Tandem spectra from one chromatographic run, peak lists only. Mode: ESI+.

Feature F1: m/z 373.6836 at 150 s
strong (>30%): 167.082 244.163 259.074
medium (5-30%): 84.029 86.100 96.050 102.058 103.064 111.039 120.067 130.088 147.113 185.097 186.091 195.076 215.068 215.089 217.102 217.137 226.160 233.091 243.077 244.113 245.135 246.170 251.056 259.038 261.080 264.129 284.133 292.152 315.176 328.164 343.418 351.059 356.116

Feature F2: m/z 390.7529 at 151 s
strong (>30%): 244.128
medium (5-30%): 84.080 84.965 85.086 129.057 147.077 167.036 170.057 183.152 197.126 197.173 200.100 200.189 201.124 211.136 227.106 227.187 228.171 236.112 245.128 262.120 273.120 295.160 300.165 306.224 313.264 323.235 324.255 329.057 341.254 343.196 380.136 387.210
weak (<5%): 198.069 337.175

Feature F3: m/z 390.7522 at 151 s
strong (>30%): 244.129
medium (5-30%): 169.135 198.162 199.147 206.964 211.142 213.160 227.015 227.070 227.117 227.186 228.102 245.094 245.128 247.105 252.174 297.238 299.067 300.166 303.168 329.065 334.140 341.238 344.202 349.175 389.127
weak (<5%): 180.107

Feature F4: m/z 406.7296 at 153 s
strong (>30%): 183.148 217.120 227.179
medium (5-30%): 118.081 154.050 159.042 175.110 178.134 187.083 195.979 199.189 200.185 200.960 211.142 235.118 240.136 241.114 268.119 284.178 285.122 285.162 286.125 286.151 288.815 294.176 310.179 312.188 318.173 338.204 339.196 339.216 340.135 341.184 382.206
weak (<5%): 275.125 304.982

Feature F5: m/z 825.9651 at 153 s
strong (>30%): 825.961
medium (5-30%): 243.892 245.888 247.892 247.940 250.910 281.908 326.182 333.953 335.906 357.914 363.112 375.913 437.951 452.949 453.683 469.942 510.283 581.928 654.337 693.934 695.934 712.255 822.418
weak (<5%): 244.124 244.163 245.929 253.120 338.210 450.202 472.910 511.967 547.958 583.941 597.097 824.245

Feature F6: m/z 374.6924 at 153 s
strong (>30%): 167.083 185.093 233.101 244.164
medium (5-30%): 102.051 120.082 129.103 130.085 147.112 156.055 167.033 186.125 196.094 204.075 215.087 216.087 217.134 219.134 226.163 227.154 233.149 244.104 245.129 245.160 246.165 250.088 261.089 267.065 277.123 284.078 331.112 340.109 374.694
weak (<5%): 243.017

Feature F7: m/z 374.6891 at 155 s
strong (>30%): 167.082 244.166
medium (5-30%): 102.056 185.092 215.084 217.134 226.154 233.095 243.080 245.132 245.167 261.091 340.132
weak (<5%): 147.111

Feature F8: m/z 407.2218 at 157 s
strong (>30%): 211.148 217.120
medium (5-30%): 130.066 148.056 159.087 169.126 182.091 182.115 183.116 183.150 187.072 199.078 199.103 210.127 215.062 215.140 227.108 227.169 230.122 231.151 240.135 241.126 255.146 286.137 294.188 299.149 312.193 318.172 323.161 338.092 339.196 342.236 381.298 387.175 387.193 389.230

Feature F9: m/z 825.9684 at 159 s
strong (>30%): 825.968
medium (5-30%): 147.076 243.904 244.118 245.127 245.895 286.091 315.165 349.157 355.163 363.671 367.115 378.900 392.942 429.901 449.911 470.923 471.929 558.269 579.272 581.928 582.914 582.962 583.900 583.938 583.976 625.238 663.234 669.182 693.956 696.359 721.728 728.309 822.936
weak (<5%): 329.169 695.946

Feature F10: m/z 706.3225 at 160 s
strong (>30%): 428.213 706.312
medium (5-30%): 198.133 216.098 217.090 218.088 226.114 226.162 227.099 234.116 244.126 249.088 251.116 255.053 298.175 301.150 308.079 308.134 314.173 322.147 330.147 331.159 332.128 364.174 377.177 406.135 429.219 430.200 462.257 465.194 475.227 496.323 521.204 534.277 704.330 704.407

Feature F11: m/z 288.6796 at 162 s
strong (>30%): 110.071 116.073 251.156
medium (5-30%): 86.101 93.046 111.074 116.048 117.073 178.134 179.136 205.142 212.106 223.157 224.163 231.128 251.107 279.125

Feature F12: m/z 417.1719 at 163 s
strong (>30%): 155.083 197.133 263.148 302.153 417.171
medium (5-30%): 127.088 174.876 186.166 213.161 217.120 218.057 219.127 262.101 272.771 274.089 274.159 275.168 309.917 337.198 353.157 405.259 410.017 410.279 412.302 414.709 415.157

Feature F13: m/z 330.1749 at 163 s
strong (>30%): 141.100 171.117 245.113
medium (5-30%): 102.054 116.049 133.152 143.095 143.125 148.060 175.136 215.139 217.135 225.100 227.098 233.151 243.136 246.118 268.168 269.004 295.081 298.160 321.094
weak (<5%): 281.059

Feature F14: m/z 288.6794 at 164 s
strong (>30%): 116.070 223.156 251.150
medium (5-30%): 86.101 110.072 117.073 178.132 252.153

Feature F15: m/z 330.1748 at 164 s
strong (>30%): 102.053 143.116 171.117 217.131 245.112 246.112 268.165
medium (5-30%): 116.066 120.066 148.069 153.959 169.104 174.124 197.127 201.128 217.098 218.145 220.135 227.106 229.129 229.164 242.107 246.151 264.171 264.909 269.170 275.134 298.161 316.172 318.181 321.164 328.239
weak (<5%): 145.141

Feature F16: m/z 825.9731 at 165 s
strong (>30%): 825.962
medium (5-30%): 164.096 251.950 266.879 268.160 294.176 315.156 332.910 335.912 337.895 339.884 350.081 357.912 373.172 375.911 378.907 385.916 434.213 441.904 456.097 464.677 467.885 470.905 483.965 485.044 519.855 559.923 576.349 581.931 583.930 646.633 693.949 694.023 695.782 738.717 822.003

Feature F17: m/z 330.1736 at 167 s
strong (>30%): 148.060 245.114
medium (5-30%): 116.072 117.073 118.081 120.080 121.072 130.051 143.120 171.111 195.114 217.135 218.135 225.094 246.114 268.166 316.168 319.100
weak (<5%): 115.119 227.093 228.110 271.116

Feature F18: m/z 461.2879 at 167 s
strong (>30%): 197.130 251.147 461.287
medium (5-30%): 98.063 110.053 110.070 197.075 209.133 213.166 215.141 219.093 223.159 224.157 229.155 234.116 239.108 263.149 264.128 276.117 290.064 316.159 319.220 320.222 325.186 331.184 351.109 360.162 360.198 383.209 398.242 410.215 413.217 433.239 433.292 437.961 459.255

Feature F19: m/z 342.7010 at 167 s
strong (>30%): 133.061 213.087 215.139 230.114 243.131
medium (5-30%): 86.097 87.102 88.059 185.164 211.144 212.105 213.154 214.085 231.102 231.131 244.133 329.227
weak (<5%): 87.045 197.127 212.084 215.097 216.136 233.006 245.112 329.153

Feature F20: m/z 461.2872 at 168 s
strong (>30%): 251.157 263.137 360.196 459.259 461.284
medium (5-30%): 86.098 110.072 118.082 159.078 178.132 184.123 197.129 198.136 199.123 200.140 201.123 211.098 211.150 223.148 224.137 224.168 229.154 230.161 233.131 234.116 240.104 243.140 244.136 252.172 257.879 301.079 327.142 330.191 334.169 361.192 434.294

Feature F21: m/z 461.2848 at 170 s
strong (>30%): 197.132 223.152 251.161 263.141 360.187 459.261 461.288
medium (5-30%): 110.072 116.048 116.073 120.081 121.083 160.081 169.111 169.134 170.126 172.058 173.090 178.137 206.158 211.143 230.149 251.127 252.154 253.109 264.144 284.122 294.198 326.213 328.195 331.176 335.673 340.692 361.195 433.296 459.209

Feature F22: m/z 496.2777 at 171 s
strong (>30%): 183.146 351.203 379.198
medium (5-30%): 102.047 131.112 158.026 178.051 208.106 223.105 223.138 244.124 245.132 248.136 249.105 264.110 266.121 272.159 277.156 279.157 346.185 350.032 352.185 352.214 363.198 379.147 405.730 415.073 425.202 462.227 478.280 479.280 480.283 481.289 487.690 489.220 496.275

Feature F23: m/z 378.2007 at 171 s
strong (>30%): 86.098 167.083 212.100 229.153 316.152
medium (5-30%): 85.026 88.035 132.101 158.069 168.081 171.148 173.115 184.110 195.081 197.126 201.125 203.064 212.064 213.111 227.118 229.184 244.129 255.058 263.129 272.121 280.165 302.129 308.157 309.136 309.166 310.157 345.394 357.233 359.177 362.213 376.234

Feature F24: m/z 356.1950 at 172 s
strong (>30%): 356.196
medium (5-30%): 148.051 150.096 159.091 164.106 171.119 199.119 200.015 206.058 213.129 218.266 237.086 244.128 267.094 270.048 319.172 353.186
weak (<5%): 107.052 242.191 258.091 332.171

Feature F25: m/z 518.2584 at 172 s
strong (>30%): 179.145 190.088 201.104 233.094 245.130 247.107 263.943 292.172 306.099 306.243 316.160 320.907 321.938 350.130 358.172 401.135 410.185 411.153 418.208 419.189 458.104 459.281 515.284 516.288
medium (5-30%): 100.960 173.033 175.117 227.101 248.106 470.230 502.362 516.221

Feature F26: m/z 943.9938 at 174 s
strong (>30%): 943.990
medium (5-30%): 321.251 326.193 385.164 386.235 398.183 408.149 418.096 452.171 479.191 484.772 541.946 564.200 565.949 608.244 660.263 672.234 688.275 701.383 792.949 859.345 878.453 911.529
weak (<5%): 340.147 466.252 505.229 539.015 574.237 576.187 609.403 615.801 673.245 786.272 899.088 921.984 928.461

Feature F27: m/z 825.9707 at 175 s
strong (>30%): 825.962
medium (5-30%): 133.085 213.064 224.890 226.126 245.906 252.930 271.074 291.894 335.911 337.876 338.888 352.154 357.901 358.905 360.111 372.051 398.206 430.243 433.906 446.939 453.210 472.271 515.222 527.302 561.927 573.307 581.880 581.938 693.960 749.239 779.334 822.399 823.006 823.817 824.382

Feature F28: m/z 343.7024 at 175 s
strong (>30%): 229.153
medium (5-30%): 113.074 162.099 167.088 169.093 184.155 186.132 197.081 197.104 214.131 217.129 228.886 230.156 271.159 299.108 312.187
weak (<5%): 342.061 342.185

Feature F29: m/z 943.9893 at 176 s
strong (>30%): 943.980
medium (5-30%): 185.159 256.164 266.080 277.086 295.102 296.115 318.947 365.198 370.166 378.156 451.215 453.178 456.158 478.210 492.975 496.289 540.139 558.275 585.507 590.006 597.283 661.370 678.028 692.331 697.358 697.698 730.275 744.311 748.359 810.179 810.770 880.417 910.185 913.455 920.532

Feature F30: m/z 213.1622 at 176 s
strong (>30%): 213.161
medium (5-30%): 125.983 140.139 143.999 185.174

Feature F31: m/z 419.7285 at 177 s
strong (>30%): 230.114
medium (5-30%): 86.096 116.068 155.079 183.147 213.093 217.100 217.135 231.087 231.117 252.135 337.219 365.221
weak (<5%): 200.149 215.104 239.113 365.178 399.192

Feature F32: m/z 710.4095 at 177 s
strong (>30%): 708.382 710.410
medium (5-30%): 118.080 129.101 197.131 199.116 203.111 209.070 214.126 226.111 230.114 247.120 269.083 272.163 273.165 274.163 288.179 298.197 306.157 308.157 326.169 363.931 385.247 386.236 394.249 425.174 429.227 481.240 512.310 517.339 553.275 562.236 603.807 654.316 686.391 708.332

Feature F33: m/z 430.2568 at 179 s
strong (>30%): 217.134 230.113 245.128 262.164 263.137 359.186 405.212
medium (5-30%): 113.095 115.040 155.089 165.051 213.157 218.140 219.139 230.082 231.117 235.048 241.171 247.141 250.060 252.096 293.126 308.133 314.159 317.161 338.222 358.154 360.206 363.178 371.207 389.215 409.280 414.230 418.205

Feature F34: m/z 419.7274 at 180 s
strong (>30%): 230.114
medium (5-30%): 183.148 213.085 217.133 231.119 240.167 245.131 337.223 365.223 399.200
weak (<5%): 338.231

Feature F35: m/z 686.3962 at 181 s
strong (>30%): 684.370 686.397
medium (5-30%): 169.109 197.114 205.126 215.132 226.118 227.109 234.128 266.130 278.141 287.175 314.672 322.150 331.157 331.211 343.198 367.133 367.234 377.187 397.137 405.246 413.157 413.241 428.194 428.223 441.171 449.192 459.237 486.243 490.245 500.217 519.287 573.317 673.333 674.367

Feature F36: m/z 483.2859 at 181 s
strong (>30%): 215.138
medium (5-30%): 155.082 169.140 177.098 183.154 196.068 211.141 215.108 216.144 217.131 226.120 227.011 228.154 230.112 233.141 237.160 254.142 272.161 280.207 295.199 311.210 312.195 316.187 337.215 338.164 358.151 366.220 391.230 406.203 422.227 423.232 452.766 453.220 456.235 460.268 481.251

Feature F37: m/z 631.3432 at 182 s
strong (>30%): 330.203 631.337
medium (5-30%): 116.075 155.077 183.148 211.140 213.164 215.146 218.144 225.134 235.123 250.106 263.152 274.154 277.840 281.167 285.142 302.123 302.152 303.144 307.140 323.112 355.113 358.226 359.161 371.206 391.199 412.282 428.228 431.228 471.073 477.255 512.301 547.320 599.386 615.991

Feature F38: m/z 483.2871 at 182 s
strong (>30%): 215.140
medium (5-30%): 183.151 195.109 211.147 216.148 244.077 308.192 309.200 310.156 465.762
weak (<5%): 155.156 167.114 208.046 215.105 230.112 234.101 255.297 259.158 263.173 309.150 313.188 389.211 393.241

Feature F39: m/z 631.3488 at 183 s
strong (>30%): 183.154 631.342
medium (5-30%): 120.081 155.088 156.082 157.132 185.171 205.112 209.091 211.138 230.120 232.128 245.117 248.131 274.155 281.075 284.130 302.147 305.125 316.195 321.125 330.210 340.120 351.159 360.182 367.203 368.177 376.187 401.180 407.216 431.232 432.223 512.262 514.310 533.312 540.257

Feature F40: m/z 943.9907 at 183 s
strong (>30%): 943.989
medium (5-30%): 204.130 227.097 244.122 256.128 256.961 265.095 297.074 338.144 367.153 419.118 424.478 430.053 435.216 457.211 463.233 470.253 478.027 485.082 485.294 506.244 532.160 546.271 555.161 581.304 602.192 602.236 810.372 814.460 839.302 852.484 869.363 872.237 914.377 942.453
weak (<5%): 587.109

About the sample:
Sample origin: Staphylococcus aureus
Instrument: maXis
This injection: material: bacterial isolate extract; extract: ethyl acetate/methanol 50/50, SPE Oasis HLB; clinical group: atopic dermatitis
Data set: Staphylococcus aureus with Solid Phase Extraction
